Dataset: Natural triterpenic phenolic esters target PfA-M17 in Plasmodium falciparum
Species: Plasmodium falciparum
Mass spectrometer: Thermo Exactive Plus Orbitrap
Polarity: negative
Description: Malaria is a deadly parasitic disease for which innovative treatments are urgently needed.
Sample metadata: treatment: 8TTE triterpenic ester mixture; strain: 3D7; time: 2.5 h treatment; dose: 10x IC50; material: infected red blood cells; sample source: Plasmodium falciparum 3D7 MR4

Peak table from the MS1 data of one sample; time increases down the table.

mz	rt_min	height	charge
578.527	19.73	6.7e5	-
329.208	19.73	6.1e5	-
311.234	19.74	4.0e6	1
328.249	19.74	1.7e6	1
285.218	19.74	1.5e6	1
313.250	19.74	1.2e6	-
342.210	19.74	7.0e5	-
286.166	19.74	6.4e5	-
694.574	19.74	5.2e5	-
581.526	19.74	5.1e5	-
610.552	19.74	4.9e5	-
375.250	19.75	8.8e5	-
438.286	19.75	6.3e5	-
338.270	19.75	4.9e5	-
371.255	19.76	2.5e6	-
314.234	19.76	2.3e6	1
608.538	19.76	2.1e6	1
396.239	19.76	5.0e5	-
562.422	19.76	5.0e5	-
373.234	19.77	1.5e6	1
421.271	19.77	1.4e6	1
663.507	19.78	9.7e5	1
250.181	19.78	6.4e5	-
281.223	19.79	4.6e6	1
317.200	19.79	2.3e6	1
508.376	19.79	1.0e6	1
952.463	19.79	7.9e5	1
351.237	19.79	6.9e5	-
550.423	19.79	4.9e5	-
327.229	19.80	1.4e6	1
365.281	19.80	1.2e6	1
401.258	19.80	6.4e5	-
342.265	19.81	1.3e6	-
279.244	19.81	6.1e5	-
276.197	19.81	5.7e5	-
324.255	19.82	6.9e5	-
345.240	19.82	2.7e6	1
427.354	19.82	5.6e5	-
337.250	19.83	4.8e6	1
272.223	19.83	4.8e6	1
350.234	19.83	3.5e6	-
341.197	19.83	2.5e6	1
283.191	19.83	2.3e6	1
313.214	19.83	2.2e6	1
431.312	19.83	5.9e5	-
370.215	19.84	2.9e6	1
256.228	19.84	2.4e6	1
661.553	19.84	1.0e6	1
410.327	19.84	8.1e5	-
292.205	19.84	7.1e5	-
306.184	19.84	6.8e5	-
459.112	19.84	6.4e5	2
257.166	19.85	2.5e6	1
492.370	19.85	1.7e6	1
605.454	19.85	4.7e5	-
334.239	19.86	2.8e6	1
422.291	19.86	1.8e6	1
561.391	19.86	1.1e6	1
369.276	19.87	4.8e6	1
265.192	19.87	4.1e6	1
308.223	19.87	1.4e6	1
405.252	19.87	1.3e6	-
413.338	19.87	9.0e5	-
458.349	19.87	6.6e5	-
523.412	19.87	5.6e5	-
379.260	19.88	1.2e6	1
325.202	19.88	8.1e5	-
383.328	19.89	1.3e6	-
369.312	19.89	1.1e6	1
439.281	19.89	7.3e5	-
427.317	19.90	2.6e6	1
386.291	19.90	2.5e6	1
388.271	19.90	1.6e6	1
295.239	19.90	1.5e6	1
336.195	19.90	6.1e5	-
389.266	19.90	4.9e5	-
396.275	19.91	4.6e6	1
313.250	19.91	3.3e6	1
365.244	19.91	3.2e6	1
320.223	19.91	2.2e6	1
578.417	19.91	1.1e6	1
387.242	19.92	4.9e6	1
252.197	19.92	2.9e6	1
385.307	19.92	1.9e6	1
403.273	19.92	7.6e5	-
531.401	19.93	4.2e6	1
471.380	19.93	1.4e6	1
483.380	19.94	3.4e6	1
378.229	19.94	1.6e6	1
567.438	19.94	1.1e6	-
525.391	19.94	1.0e6	-
360.257	19.94	8.9e5	-
598.480	19.94	8.9e5	-
511.375	19.94	7.0e5	-
556.469	19.94	5.3e5	-
277.144	19.94	5.1e5	-
403.260	19.95	4.1e6	1
515.407	19.95	3.0e6	1
335.205	19.95	2.7e6	1
392.244	19.95	1.8e6	1
530.417	19.95	1.6e6	1
501.391	19.95	1.6e6	1
574.423	19.95	1.4e6	1
526.422	19.95	1.4e6	1
499.376	19.95	1.2e6	1
459.344	19.95	1.1e6	-
332.223	19.95	1.0e6	-
570.449	19.95	1.0e6	1
318.207	19.95	9.7e5	-
600.460	19.95	9.4e5	1
586.480	19.95	8.9e5	1
568.433	19.95	8.6e5	1
563.407	19.95	8.1e5	-
549.391	19.95	7.2e5	-
280.211	19.95	7.1e5	-
529.386	19.95	6.9e5	-
477.355	19.95	6.9e5	-
510.391	19.95	6.0e5	-
642.543	19.95	5.2e5	-
540.402	19.95	4.7e5	-
513.391	19.96	3.1e6	1
291.197	19.96	2.6e6	1
389.302	19.96	9.5e5	-
312.180	19.96	8.2e5	-
343.239	19.96	5.9e5	-
556.433	19.96	4.7e5	-
554.417	19.96	2.2e6	1
584.465	19.96	1.8e6	1
598.444	19.96	1.3e6	1
265.157	19.96	9.3e5	-
596.465	19.96	8.8e5	-
364.249	19.96	6.6e5	-
568.470	19.96	6.4e5	-
512.407	19.96	6.3e5	-
503.407	19.97	2.6e6	1
634.480	19.97	1.7e6	1
638.512	19.97	5.4e5	-
528.402	19.98	3.7e6	1
283.239	19.98	2.5e6	1
399.250	19.98	1.7e6	1
566.454	19.98	1.5e6	1
650.475	19.98	1.3e6	1
484.376	19.98	1.3e6	1
319.216	19.98	1.2e6	-
497.396	19.98	7.4e5	-
652.491	19.98	6.8e5	1
620.464	19.98	6.1e5	-
553.423	19.98	5.5e5	-
648.496	19.98	5.5e5	-
359.211	19.98	5.4e5	-
323.234	19.99	5.0e6	1
565.422	19.99	4.7e6	1
494.397	19.99	3.3e6	1
272.223	19.99	3.1e6	1
408.276	19.99	1.9e6	1
606.449	19.99	1.8e6	1
636.496	19.99	1.6e6	1
344.225	19.99	8.9e5	-
622.480	19.99	8.7e5	1
555.438	19.99	6.6e5	-
583.434	19.99	6.5e5	-
346.202	19.99	6.5e5	-
620.501	19.99	6.4e5	-
451.282	19.99	6.1e5	-
617.454	19.99	5.4e5	-
564.438	19.99	5.3e5	-
580.433	20.00	3.5e6	1
388.232	20.00	1.7e6	-
387.236	20.00	8.4e5	-
694.574	20.00	4.8e5	-
411.359	20.01	2.2e6	1
441.297	20.01	1.8e6	1
333.195	20.01	8.9e5	-
562.423	20.01	6.1e5	-
664.491	20.01	5.2e5	-
279.208	20.02	3.9e6	-
527.433	20.02	1.6e6	1
299.190	20.02	1.5e6	1
289.213	20.02	9.2e5	-
631.480	20.02	5.5e5	-
549.428	20.02	5.0e5	-
256.192	20.03	3.5e6	1
262.181	20.03	2.1e6	1
604.470	20.03	1.8e6	1
356.281	20.03	1.4e6	1
490.365	20.03	1.1e6	1
451.354	20.03	9.2e5	-
623.464	20.03	8.1e5	-
638.475	20.03	7.0e5	1
402.266	20.03	6.1e5	-
332.187	20.03	5.8e5	-
321.219	20.03	5.7e5	-
425.339	20.04	2.9e6	1
358.271	20.04	1.2e6	-
446.274	20.04	7.8e5	-
919.230	20.04	7.2e5	1
293.176	20.04	6.6e5	-
548.444	20.05	2.0e6	1
459.112	20.05	6.3e5	2
391.261	20.05	6.1e5	-
